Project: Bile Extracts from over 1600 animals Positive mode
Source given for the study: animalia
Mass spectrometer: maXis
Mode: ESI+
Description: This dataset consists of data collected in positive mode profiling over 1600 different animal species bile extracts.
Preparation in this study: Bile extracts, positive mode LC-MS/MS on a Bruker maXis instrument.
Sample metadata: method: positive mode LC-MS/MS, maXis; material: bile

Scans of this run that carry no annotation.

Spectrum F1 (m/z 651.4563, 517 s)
[95.060,3],
[173.129,4],
[209.117,4],
[249.148,3],
[269.187,3],
[287.186,3],
[287.201,4],
[319.222,4],
[321.174,3],
[321.207,4],
[330.235,3],
[333.194,3],
[333.242,7],
[335.252,7],
[337.177,8],
[337.243,3],
[338.183,3],
[339.195,9],
[339.256,3],
[340.185,3],
[349.231,13],
[350.223,4],
[351.207,4],
[351.248,9],
[352.249,4],
[355.196,3],
[371.188,3],
[617.423,3],
[648.354,5],
[648.433,20],
[648.489,14],
[648.571,4],
[649.310,3],
[649.451,66],
[649.499,24],
[651.456,100]

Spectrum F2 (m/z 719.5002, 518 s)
[184.073,100],
[717.490,4],
[717.540,5],
[719.510,85]

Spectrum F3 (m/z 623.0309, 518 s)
[204.978,8],
[248.979,6],
[269.937,7],
[285.927,5],
[287.949,5],
[289.944,5],
[291.948,5],
[319.225,5],
[331.950,15],
[333.960,5],
[340.353,5],
[351.959,8],
[352.952,6],
[353.953,4],
[354.934,4],
[393.967,27],
[395.969,8],
[413.975,12],
[415.967,16],
[455.975,11],
[457.996,10],
[475.982,15],
[477.987,39],
[478.957,5],
[493.997,4],
[540.004,100],
[541.001,9],
[558.016,30],
[559.021,6],
[619.451,10],
[620.348,4],
[620.440,8],
[620.486,7],
[621.386,11],
[621.442,23],
[623.032,77]

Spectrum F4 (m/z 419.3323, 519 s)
[122.072,6],
[149.022,100],
[149.134,8],
[150.030,9],
[151.027,12],
[151.145,7],
[158.189,5],
[167.030,9],
[175.151,7],
[184.070,6],
[221.055,8],
[227.180,4],
[233.054,4],
[301.272,5],
[403.356,5],
[416.406,6],
[417.347,22],
[419.328,26]

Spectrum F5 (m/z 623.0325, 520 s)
[125.985,7],
[268.929,7],
[269.934,7],
[289.939,10],
[291.937,8],
[323.200,8],
[329.956,9],
[331.951,17],
[333.949,7],
[334.937,6],
[341.202,12],
[351.967,13],
[352.936,7],
[354.937,8],
[393.963,22],
[395.960,7],
[413.972,16],
[415.967,12],
[455.979,22],
[457.976,7],
[475.995,38],
[476.977,6],
[477.983,31],
[478.962,9],
[539.888,8],
[540.004,97],
[541.002,16],
[558.016,35],
[602.030,7],
[619.422,7],
[619.459,8],
[619.498,8],
[620.463,21],
[620.500,12],
[621.439,33],
[623.031,100]

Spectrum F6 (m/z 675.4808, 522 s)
[173.124,3],
[184.073,15],
[195.125,3],
[200.944,5],
[223.139,3],
[250.172,3],
[271.207,4],
[309.193,3],
[313.274,3],
[323.200,4],
[329.178,3],
[335.209,3],
[337.176,3],
[343.228,3],
[366.219,4],
[371.213,17],
[372.183,3],
[372.225,3],
[373.192,5],
[373.252,3],
[375.251,6],
[377.236,4],
[381.275,3],
[389.161,3],
[421.283,3],
[636.389,3],
[671.503,3],
[672.344,5],
[672.385,4],
[672.463,9],
[672.583,3],
[673.329,3],
[673.400,14],
[673.455,28],
[673.492,22],
[675.478,100]

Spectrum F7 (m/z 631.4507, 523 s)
[123.071,2],
[182.103,2],
[184.056,2],
[184.082,2],
[201.158,2],
[211.088,2],
[275.156,3],
[279.239,2],
[301.133,1],
[319.194,2],
[321.255,2],
[328.163,2],
[329.164,2],
[333.223,4],
[333.254,2],
[335.181,2],
[335.227,3],
[337.186,2],
[337.229,5],
[339.198,3],
[349.181,2],
[349.248,3],
[351.252,2],
[373.199,2],
[435.276,1],
[513.396,2],
[567.440,2],
[610.574,2],
[628.415,3],
[628.468,7],
[628.563,2],
[629.278,3],
[629.345,2],
[629.408,8],
[629.474,11],
[631.452,100]

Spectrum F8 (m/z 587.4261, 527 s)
[95.091,6],
[123.083,7],
[135.072,5],
[181.108,5],
[185.130,4],
[201.169,5],
[214.114,5],
[245.977,5],
[254.224,5],
[277.182,5],
[299.167,5],
[301.192,8],
[312.169,5],
[317.171,4],
[331.165,6],
[337.170,5],
[348.218,5],
[466.246,4],
[496.430,5],
[515.270,5],
[584.357,5],
[584.452,7],
[584.507,5],
[584.562,5],
[585.315,6],
[585.405,18],
[585.470,14],
[585.525,7],
[587.428,100]

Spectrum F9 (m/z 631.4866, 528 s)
[110.112,6],
[146.980,6],
[173.130,11],
[203.117,6],
[226.957,6],
[258.244,6],
[271.180,6],
[283.207,6],
[315.205,6],
[319.226,19],
[320.220,13],
[321.229,8],
[331.222,11],
[333.245,7],
[335.215,12],
[335.254,16],
[337.246,10],
[338.235,10],
[339.184,11],
[349.237,9],
[351.240,14],
[357.123,6],
[379.179,7],
[429.319,6],
[560.266,9],
[561.263,6],
[573.384,6],
[628.332,7],
[628.368,6],
[628.481,9],
[628.601,7],
[629.381,10],
[629.462,39],
[629.497,37],
[629.607,10],
[631.482,100]

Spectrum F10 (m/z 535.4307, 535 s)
[107.050,9],
[121.147,9],
[148.012,10],
[249.144,11],
[253.095,8],
[277.171,12],
[329.165,8],
[335.249,45],
[336.216,8],
[413.279,8],
[457.335,14],
[463.289,8],
[493.356,10],
[495.372,19],
[497.329,10],
[514.382,10],
[532.373,15],
[532.482,21],
[533.323,12],
[533.427,38],
[533.473,21],
[535.426,100]

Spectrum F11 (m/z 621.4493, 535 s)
[125.992,15],
[216.923,9],
[287.949,13],
[290.936,14],
[291.938,11],
[308.938,11],
[309.951,10],
[311.297,19],
[313.174,9],
[317.210,12],
[319.226,76],
[320.233,9],
[321.186,10],
[321.243,13],
[331.956,31],
[340.353,9],
[341.220,9],
[351.962,18],
[393.968,44],
[411.978,9],
[413.971,12],
[415.982,20],
[416.968,11],
[436.958,9],
[455.991,25],
[475.983,20],
[476.981,12],
[477.988,46],
[478.940,9],
[540.007,100],
[540.996,15],
[558.013,39],
[618.472,23],
[619.423,51],
[619.472,69],
[621.448,82]

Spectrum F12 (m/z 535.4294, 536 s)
[95.087,8],
[105.006,8],
[146.078,9],
[167.068,8],
[173.134,8],
[187.123,13],
[217.129,9],
[218.169,8],
[259.157,8],
[270.252,18],
[282.267,8],
[307.220,11],
[321.244,8],
[333.239,29],
[335.257,44],
[335.311,8],
[336.259,12],
[337.265,11],
[352.807,8],
[381.803,8],
[409.334,8],
[411.244,8],
[424.263,8],
[493.327,10],
[493.361,12],
[494.348,10],
[495.374,15],
[496.375,13],
[515.416,9],
[517.415,9],
[532.414,22],
[533.384,42],
[533.443,32],
[535.431,100]

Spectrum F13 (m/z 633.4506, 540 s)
[209.118,4],
[226.950,5],
[257.195,2],
[319.217,3],
[321.174,4],
[321.241,4],
[331.213,5],
[332.226,3],
[333.238,75],
[334.244,15],
[335.252,12],
[336.257,4],
[337.270,2],
[349.236,8],
[630.501,5],
[631.480,35],
[631.562,4],
[633.449,100]

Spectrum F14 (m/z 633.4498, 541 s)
[158.965,2],
[226.955,6],
[321.177,4],
[331.237,3],
[333.236,78],
[334.235,13],
[335.255,11],
[339.189,5],
[349.225,10],
[350.237,4],
[351.252,4],
[630.458,6],
[631.372,4],
[631.456,21],
[631.486,23],
[633.448,100]

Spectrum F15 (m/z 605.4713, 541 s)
[162.147,3],
[177.160,3],
[178.966,3],
[195.105,3],
[200.937,6],
[205.159,3],
[206.123,3],
[208.090,3],
[209.116,6],
[225.107,3],
[228.112,3],
[279.185,3],
[279.234,3],
[284.831,3],
[287.182,3],
[291.186,3],
[307.242,3],
[319.188,3],
[321.075,3],
[323.199,3],
[331.205,3],
[339.181,3],
[347.214,5],
[349.181,4],
[349.233,17],
[350.234,4],
[351.202,5],
[351.243,6],
[365.204,3],
[485.374,3],
[544.478,3],
[602.483,6],
[603.246,3],
[603.327,4],
[603.459,36],
[605.467,100]

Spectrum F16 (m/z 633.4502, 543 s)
[158.965,7],
[161.128,5],
[209.095,6],
[226.913,3],
[226.931,4],
[226.954,9],
[242.189,3],
[245.086,4],
[257.232,3],
[264.259,3],
[279.231,5],
[319.214,4],
[321.174,7],
[323.223,6],
[331.224,11],
[333.118,3],
[333.146,3],
[333.237,82],
[334.241,19],
[335.224,10],
[335.259,10],
[336.261,3],
[337.235,4],
[343.224,5],
[349.230,25],
[350.247,4],
[351.197,3],
[351.226,4],
[351.255,5],
[601.412,3],
[630.408,7],
[630.476,8],
[631.326,4],
[631.374,11],
[631.491,67],
[633.457,100]

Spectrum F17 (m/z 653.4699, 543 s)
[116.075,4],
[123.083,3],
[216.914,4],
[238.983,3],
[243.137,4],
[285.108,5],
[294.156,4],
[335.255,6],
[339.182,4],
[339.210,3],
[351.247,7],
[356.198,4],
[357.170,4],
[357.211,6],
[365.286,3],
[367.195,3],
[368.227,6],
[373.203,4],
[548.429,3],
[615.464,5],
[621.379,4],
[649.504,5],
[650.374,4],
[650.442,8],
[650.493,13],
[651.388,11],
[651.463,22],
[653.477,100]

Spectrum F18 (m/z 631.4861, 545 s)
[110.042,4],
[149.091,4],
[209.119,6],
[226.951,9],
[249.146,4],
[252.134,4],
[264.284,4],
[291.194,6],
[293.209,5],
[321.229,11],
[323.231,4],
[331.221,12],
[332.233,6],
[333.161,7],
[333.237,38],
[334.218,4],
[334.248,11],
[335.263,10],
[337.179,5],
[349.234,37],
[351.220,7],
[351.251,8],
[357.201,4],
[375.228,4],
[375.259,6],
[377.274,4],
[398.307,4],
[465.678,4],
[591.403,6],
[603.428,4],
[628.472,7],
[629.360,7],
[629.462,31],
[629.484,35],
[629.557,10],
[631.484,100]

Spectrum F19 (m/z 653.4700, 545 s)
[158.084,6],
[158.963,7],
[175.039,5],
[181.157,5],
[184.068,7],
[189.124,6],
[203.176,5],
[226.939,6],
[226.959,6],
[279.211,5],
[280.272,6],
[315.193,10],
[323.193,9],
[335.251,5],
[336.221,5],
[339.194,5],
[341.197,8],
[345.213,5],
[351.243,19],
[352.248,10],
[357.185,11],
[371.202,7],
[384.856,5],
[395.275,5],
[430.415,6],
[582.483,7],
[609.420,5],
[619.466,10],
[650.409,7],
[650.471,16],
[650.507,14],
[651.357,8],
[651.414,21],
[651.464,50],
[651.512,24],
[653.470,100]

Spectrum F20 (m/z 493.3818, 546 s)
[162.014,5],
[162.055,6],
[184.897,9],
[223.129,10],
[264.266,5],
[269.135,20],
[270.140,15],
[381.143,5],
[381.216,12],
[381.261,55],
[382.209,7],
[382.259,14],
[449.383,9],
[452.348,7],
[459.359,5],
[490.418,6],
[491.343,6],
[491.400,11],
[493.380,100]

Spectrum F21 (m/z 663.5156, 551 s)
[179.119,2],
[209.114,3],
[264.205,2],
[295.227,2],
[313.292,2],
[314.160,2],
[321.249,3],
[327.219,2],
[335.259,2],
[343.222,2],
[351.157,2],
[351.249,23],
[352.252,6],
[353.252,2],
[357.163,2],
[357.198,3],
[363.217,2],
[363.260,2],
[365.230,2],
[365.269,2],
[375.217,2],
[377.185,2],
[379.238,3],
[407.284,5],
[408.249,2],
[410.277,2],
[467.391,2],
[629.479,2],
[631.485,3],
[660.402,2],
[660.458,3],
[660.530,12],
[661.478,12],
[661.526,11],
[661.637,2],
[663.511,100]

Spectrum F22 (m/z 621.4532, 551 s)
[164.920,19],
[246.910,5],
[269.923,8],
[274.921,8],
[289.944,7],
[290.928,6],
[293.205,8],
[309.944,7],
[331.950,16],
[339.145,12],
[339.193,50],
[340.184,7],
[351.961,19],
[352.943,9],
[357.204,13],
[363.250,5],
[365.268,7],
[391.975,5],
[393.974,11],
[395.970,8],
[413.952,8],
[415.976,16],
[455.956,9],
[455.996,10],
[475.984,11],
[477.907,7],
[477.992,25],
[483.312,6],
[540.007,64],
[541.014,9],
[558.011,11],
[618.442,6],
[618.478,11],
[618.532,12],
[619.493,100],
[621.451,78]

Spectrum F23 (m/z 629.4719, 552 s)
[163.111,6],
[182.118,5],
[226.948,7],
[291.188,8],
[293.213,13],
[307.228,7],
[309.179,5],
[319.223,16],
[321.231,6],
[324.286,6],
[331.226,13],
[337.175,11],
[337.237,6],
[338.188,13],
[343.225,6],
[345.226,6],
[345.266,5],
[347.085,5],
[347.199,6],
[349.234,12],
[351.249,8],
[353.196,9],
[355.189,6],
[371.218,48],
[372.204,7],
[373.237,10],
[375.223,6],
[389.236,8],
[403.294,8],
[433.300,6],
[560.271,8],
[626.428,6],
[626.480,14],
[627.403,18],
[627.461,35],
[629.468,100]

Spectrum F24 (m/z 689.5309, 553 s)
[142.939,3],
[169.123,3],
[184.074,9],
[186.085,3],
[245.075,3],
[277.122,3],
[287.204,4],
[307.121,3],
[307.152,3],
[337.156,3],
[349.188,4],
[351.209,4],
[351.244,26],
[361.157,3],
[375.261,4],
[407.258,8],
[419.340,4],
[619.468,3],
[620.486,3],
[631.406,3],
[650.534,3],
[686.451,5],
[686.533,3],
[686.609,4],
[687.413,6],
[687.463,12],
[687.542,9],
[687.627,5],
[689.529,100]

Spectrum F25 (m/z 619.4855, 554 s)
[123.118,8],
[125.992,9],
[142.940,9],
[164.921,14],
[197.128,8],
[253.195,13],
[264.257,10],
[267.876,8],
[267.931,9],
[271.212,13],
[292.915,10],
[294.217,10],
[301.217,9],
[307.219,11],
[309.938,11],
[322.234,8],
[339.179,11],
[339.196,16],
[351.958,14],
[357.213,8],
[363.250,14],
[364.242,10],
[393.952,18],
[415.971,12],
[455.984,29],
[475.992,14],
[477.990,42],
[478.991,8],
[539.990,58],
[557.982,15],
[558.008,17],
[585.481,11],
[616.488,31],
[617.398,26],
[617.490,52],
[619.479,100]

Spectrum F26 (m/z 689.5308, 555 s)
[147.108,4],
[184.077,15],
[189.096,4],
[216.922,8],
[226.934,8],
[233.057,4],
[248.177,4],
[275.152,4],
[319.228,4],
[323.220,4],
[327.202,5],
[339.289,5],
[345.173,4],
[351.252,14],
[352.254,14],
[357.201,5],
[358.198,4],
[361.135,4],
[388.118,4],
[407.273,8],
[408.293,5],
[557.098,4],
[618.533,4],
[619.479,6],
[633.502,5],
[685.457,5],
[686.386,5],
[686.494,7],
[686.544,7],
[686.599,6],
[687.343,5],
[687.390,9],
[687.464,10],
[687.522,18],
[687.604,7],
[689.529,100]

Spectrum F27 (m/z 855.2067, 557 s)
[146.982,5],
[157.040,2],
[158.972,3],
[184.077,3],
[201.135,2],
[226.954,5],
[232.915,2],
[247.235,2],
[252.868,3],
[285.012,3],
[301.098,4],
[355.074,3],
[357.071,3],
[359.030,4],
[405.336,2],
[412.357,3],
[413.264,2],
[485.401,3],
[487.387,4],
[537.330,2],
[600.498,3],
[601.483,2],
[724.509,2],
[783.540,3],
[783.586,6],
[784.570,5],
[796.593,4],
[851.527,3],
[851.584,3],
[852.459,3],
[852.530,2],
[852.601,5],
[853.442,3],
[853.542,6],
[853.644,4],
[855.204,100]

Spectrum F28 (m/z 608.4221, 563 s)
[142.941,7],
[194.080,4],
[200.953,17],
[209.104,4],
[216.924,4],
[226.946,4],
[257.219,4],
[264.238,4],
[270.958,4],
[321.254,4],
[337.170,5],
[351.116,4],
[351.226,7],
[569.393,11],
[570.317,4],
[605.330,4],
[605.388,9],
[605.454,8],
[605.482,12],
[605.516,12],
[606.351,4],
[606.422,11],
[606.488,22],
[606.543,5],
[608.423,100]

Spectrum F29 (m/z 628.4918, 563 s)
[158.959,7],
[226.947,5],
[263.075,5],
[319.220,5],
[321.248,5],
[330.229,5],
[333.230,5],
[337.180,5],
[343.223,5],
[345.192,6],
[351.241,9],
[369.258,5],
[429.285,5],
[560.268,6],
[560.384,7],
[560.499,100],
[561.471,24],
[561.513,33],
[562.432,8],
[562.492,7],
[625.449,12],
[626.449,11],
[626.490,16],
[626.544,8],
[626.596,6],
[626.654,5]

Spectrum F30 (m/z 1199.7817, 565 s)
[132.981,3],
[782.579,4],
[965.218,3],
[1197.754,9],
[1199.780,100]

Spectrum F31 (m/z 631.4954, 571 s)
[107.081,9],
[153.137,14],
[158.968,24],
[161.123,9],
[206.055,8],
[225.125,8],
[226.950,38],
[237.103,10],
[293.183,8],
[301.211,10],
[321.242,14],
[331.223,15],
[333.176,14],
[333.236,81],
[335.232,8],
[341.310,9],
[345.193,9],
[348.294,12],
[351.265,9],
[357.174,9],
[376.169,9],
[377.219,9],
[377.242,11],
[387.294,21],
[388.287,22],
[410.223,9],
[494.409,9],
[560.459,13],
[561.317,11],
[561.469,23],
[562.441,8],
[628.469,13],
[628.498,15],
[628.539,11],
[629.378,12],
[629.524,100]

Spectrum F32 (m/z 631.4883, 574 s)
[210.121,7],
[226.918,11],
[226.954,20],
[321.238,19],
[322.245,7],
[323.198,11],
[331.209,18],
[333.239,22],
[347.216,11],
[348.259,9],
[348.302,10],
[349.204,8],
[377.243,10],
[387.295,21],
[388.290,7],
[427.342,10],
[431.276,9],
[560.518,8],
[561.435,11],
[561.512,12],
[562.528,9],
[563.539,11],
[589.457,12],
[614.611,11],
[628.440,13],
[628.515,20],
[628.600,14],
[629.377,17],
[629.469,56],
[629.504,77],
[631.485,100]

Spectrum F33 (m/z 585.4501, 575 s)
[135.121,3],
[136.049,3],
[158.966,7],
[164.932,4],
[176.064,3],
[209.139,3],
[226.957,6],
[264.258,3],
[328.253,3],
[332.198,3],
[333.164,4],
[375.335,3],
[451.292,3],
[529.391,7],
[582.476,4],
[582.578,3],
[583.436,9],
[583.499,5],
[585.448,100]

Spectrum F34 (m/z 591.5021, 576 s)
[121.097,32],
[135.000,24],
[135.126,22],
[158.961,25],
[200.960,23],
[225.076,72],
[264.845,22],
[309.182,26],
[333.218,23],
[335.201,36],
[335.259,92],
[336.231,36],
[336.258,27],
[435.315,22],
[543.505,22],
[588.483,45],
[589.341,37],
[589.470,98],
[589.500,100]

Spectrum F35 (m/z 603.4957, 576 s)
[109.110,21],
[155.026,25],
[237.152,21],
[303.221,21],
[321.238,36],
[327.198,23],
[347.214,24],
[362.246,62],
[385.172,23],
[469.128,22],
[533.415,21],
[601.344,23],
[601.468,100]

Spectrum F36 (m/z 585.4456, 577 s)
[142.937,10],
[176.068,5],
[226.958,5],
[240.128,6],
[331.202,7],
[389.312,5],
[517.283,5],
[521.404,5],
[529.339,5],
[529.385,10],
[530.387,5],
[542.437,6],
[582.454,7],
[583.370,5],
[583.430,7],
[583.465,13],
[585.447,100]

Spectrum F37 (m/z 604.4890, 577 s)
[216.886,4],
[226.950,7],
[319.206,5],
[321.231,7],
[334.266,4],
[335.187,5],
[347.250,7],
[348.256,5],
[349.240,5],
[350.239,4],
[362.271,11],
[403.318,4],
[583.485,5],
[601.441,5],
[601.476,9],
[602.446,7],
[602.516,19],
[604.490,100]

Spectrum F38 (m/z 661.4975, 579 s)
[136.035,6],
[223.144,5],
[237.143,10],
[250.239,6],
[265.208,6],
[275.158,6],
[278.276,6],
[319.227,7],
[321.231,17],
[329.239,12],
[335.262,12],
[336.177,6],
[341.314,7],
[349.230,6],
[351.228,6],
[361.255,5],
[365.262,5],
[375.245,7],
[376.259,5],
[377.273,12],
[378.266,5],
[404.152,5],
[517.120,6],
[523.399,7],
[527.383,6],
[528.412,8],
[591.496,24],
[592.461,6],
[592.495,13],
[658.482,20],
[658.517,15],
[659.440,27],
[659.513,78],
[661.507,100]

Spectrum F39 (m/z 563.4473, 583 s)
[111.078,5],
[158.965,21],
[226.951,34],
[237.175,7],
[361.102,5],
[525.421,7],
[560.410,5],
[560.498,8],
[561.377,7],
[561.483,15],
[563.445,100]

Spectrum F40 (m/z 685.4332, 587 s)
[685.434,100]
